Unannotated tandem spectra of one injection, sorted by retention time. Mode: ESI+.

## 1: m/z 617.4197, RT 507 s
121.1014 = 36; 125.0581 = 109; 163.1092 = 205; 167.1062 = 90;
181.1221 = 999; 182.1229 = 68; 193.0876 = 69; 207.1383 = 34;
231.1345 = 72; 249.1478 = 161; 599.4048 = 53; 617.4161 = 89

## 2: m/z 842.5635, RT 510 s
105.0692 = 43; 133.1031 = 50; 149.1300 = 49; 175.1514 = 53;
229.1475 = 235; 257.1954 = 59; 261.2207 = 54; 267.1581 = 46;
269.1737 = 228; 275.2000 = 148; 293.2102 = 118; 335.2572 = 999;
336.2571 = 114; 349.2371 = 255; 350.2464 = 43; 367.2494 = 101;
368.2441 = 51; 489.3552 = 235; 507.3635 = 90; 515.3693 = 54;
529.3898 = 473; 530.3887 = 98; 569.4158 = 44; 609.4456 = 379;
610.4514 = 61; 627.4578 = 471; 628.4550 = 118; 645.4636 = 56

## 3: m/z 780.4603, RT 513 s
109.0647 = 25; 109.1062 = 27; 123.1240 = 24; 149.1263 = 12;
155.1010 = 18; 173.0431 = 19; 178.1082 = 23; 179.1390 = 12;
231.1372 = 19; 267.1570 = 20; 304.0933 = 24; 321.2380 = 15;
351.3155 = 23; 399.2708 = 18; 483.2242 = 8; 501.2398 = 19;
502.2105 = 14; 502.2417 = 13; 506.0937 = 9; 512.5269 = 22;
520.3013 = 11; 536.3018 = 20; 720.4466 = 13; 757.9960 = 9;
775.7602 = 9; 776.6408 = 7; 778.6752 = 19; 780.4589 = 999

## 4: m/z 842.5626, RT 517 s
133.1021 = 35; 195.1395 = 34; 227.1315 = 57; 229.1431 = 173;
255.1575 = 34; 261.2194 = 113; 269.1735 = 200; 275.1983 = 165;
293.2103 = 77; 309.2080 = 88; 335.2563 = 999; 336.2609 = 121;
349.2343 = 207; 367.2500 = 198; 368.2531 = 36; 489.3537 = 258;
490.3602 = 71; 507.3672 = 114; 529.3866 = 518; 530.3853 = 84;
547.3885 = 45; 569.4163 = 279; 570.4247 = 54; 609.4519 = 346;
610.4437 = 54; 627.4601 = 376; 628.4650 = 102; 645.4761 = 34

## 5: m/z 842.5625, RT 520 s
109.1000 = 41; 121.1017 = 46; 149.1310 = 54; 227.1278 = 62;
229.1425 = 337; 261.2212 = 120; 269.1739 = 176; 275.2002 = 215;
293.2131 = 77; 309.2064 = 76; 335.2568 = 999; 336.2606 = 94;
349.2379 = 252; 367.2465 = 235; 489.3545 = 292; 490.3555 = 63;
507.3636 = 105; 529.3863 = 418; 530.3905 = 84; 547.3964 = 54;
569.4157 = 340; 570.4184 = 51; 587.4379 = 32; 609.4502 = 297;
610.4548 = 88; 627.4623 = 316; 628.4664 = 90; 645.4807 = 38

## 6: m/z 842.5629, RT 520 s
227.1252 = 68; 229.1426 = 331; 257.1909 = 36; 261.2219 = 90;
269.1729 = 178; 275.1992 = 176; 293.2090 = 112; 309.2043 = 148;
335.2563 = 999; 336.2575 = 129; 349.2372 = 282; 367.2470 = 176;
368.2461 = 38; 489.3575 = 234; 490.3556 = 58; 505.3486 = 36;
507.3628 = 115; 529.3843 = 485; 530.3930 = 86; 547.3920 = 40;
569.4163 = 324; 570.4174 = 84; 609.4478 = 307; 610.4569 = 86;
627.4591 = 529; 627.5284 = 37; 628.4611 = 154; 645.4676 = 34

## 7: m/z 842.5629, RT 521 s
159.1187 = 45; 227.1274 = 67; 229.1439 = 286; 261.2206 = 98;
267.1671 = 38; 269.1738 = 153; 275.2005 = 174; 276.2027 = 46;
293.2109 = 119; 309.2054 = 109; 335.2574 = 999; 336.2623 = 136;
349.2349 = 334; 367.2438 = 270; 489.3553 = 268; 507.3615 = 135;
529.3892 = 435; 530.3947 = 90; 547.3968 = 43; 569.4161 = 393;
569.4705 = 49; 570.4192 = 96; 587.4291 = 37; 609.4479 = 334;
610.4583 = 100; 627.4579 = 441; 628.4603 = 92; 645.4745 = 54

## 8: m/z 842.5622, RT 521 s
109.1008 = 45; 173.1288 = 48; 227.1281 = 44; 229.1428 = 274;
261.2218 = 120; 269.1734 = 217; 275.2015 = 219; 293.2111 = 63;
309.2068 = 106; 335.2563 = 999; 336.2609 = 96; 349.2365 = 288;
367.2458 = 261; 489.3562 = 315; 490.3579 = 51; 507.3629 = 121;
529.3851 = 463; 530.3962 = 73; 547.3932 = 96; 569.4157 = 422;
570.4229 = 76; 587.4304 = 46; 609.4485 = 336; 610.4547 = 108;
627.4584 = 392; 628.4604 = 131; 645.4664 = 61; 673.4213 = 45

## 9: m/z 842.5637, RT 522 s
109.0997 = 73; 229.1429 = 235; 261.2198 = 126; 269.1754 = 257;
275.1974 = 265; 293.2073 = 78; 309.2025 = 132; 335.2558 = 999;
336.2592 = 117; 349.2350 = 264; 367.2456 = 222; 489.3537 = 181;
507.3627 = 122; 529.3841 = 474; 530.3926 = 75; 547.3949 = 63;
569.4178 = 327; 570.4235 = 47; 609.4491 = 304; 610.4468 = 86;
627.4570 = 349; 628.4675 = 116

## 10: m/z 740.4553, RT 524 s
209.1170 = 38; 227.1256 = 122; 261.2195 = 37; 283.1538 = 652;
335.2563 = 999; 336.2599 = 138; 543.3657 = 729; 544.3663 = 150;
561.3720 = 143

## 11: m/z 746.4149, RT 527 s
83.0851 = 15; 107.0828 = 14; 111.0437 = 15; 121.1096 = 12;
127.0413 = 15; 133.0859 = 23; 144.0100 = 15; 145.1023 = 16;
152.1075 = 13; 213.1137 = 22; 233.1635 = 14; 240.1356 = 17;
245.1831 = 12; 249.1036 = 20; 253.1182 = 13; 261.2242 = 34;
286.1731 = 15; 289.2007 = 39; 326.1808 = 14; 333.3209 = 12;
335.2675 = 19; 484.2386 = 13; 519.2886 = 29; 520.2937 = 20;
548.3751 = 21; 549.3928 = 15; 680.4918 = 15; 746.4146 = 999

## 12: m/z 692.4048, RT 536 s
80.9535 = 14; 91.0343 = 16; 92.9984 = 12; 105.0722 = 11;
119.0876 = 27; 127.0389 = 12; 145.1044 = 13; 149.1334 = 14;
153.1044 = 14; 171.1236 = 11; 176.1185 = 13; 177.1171 = 11;
186.1042 = 14; 210.1483 = 11; 211.1237 = 13; 243.2039 = 12;
299.0837 = 13; 342.3487 = 17; 386.3245 = 12; 387.2354 = 11;
413.1773 = 24; 495.2622 = 16; 502.2811 = 12; 519.2849 = 27;
623.8596 = 11; 624.2718 = 11; 670.8180 = 15; 692.4059 = 999

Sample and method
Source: Euphorbia hirta
Instrument: Maxis II q-TOF
Preparation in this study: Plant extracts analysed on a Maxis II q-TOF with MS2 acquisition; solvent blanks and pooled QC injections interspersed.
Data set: Various plant parts
Repository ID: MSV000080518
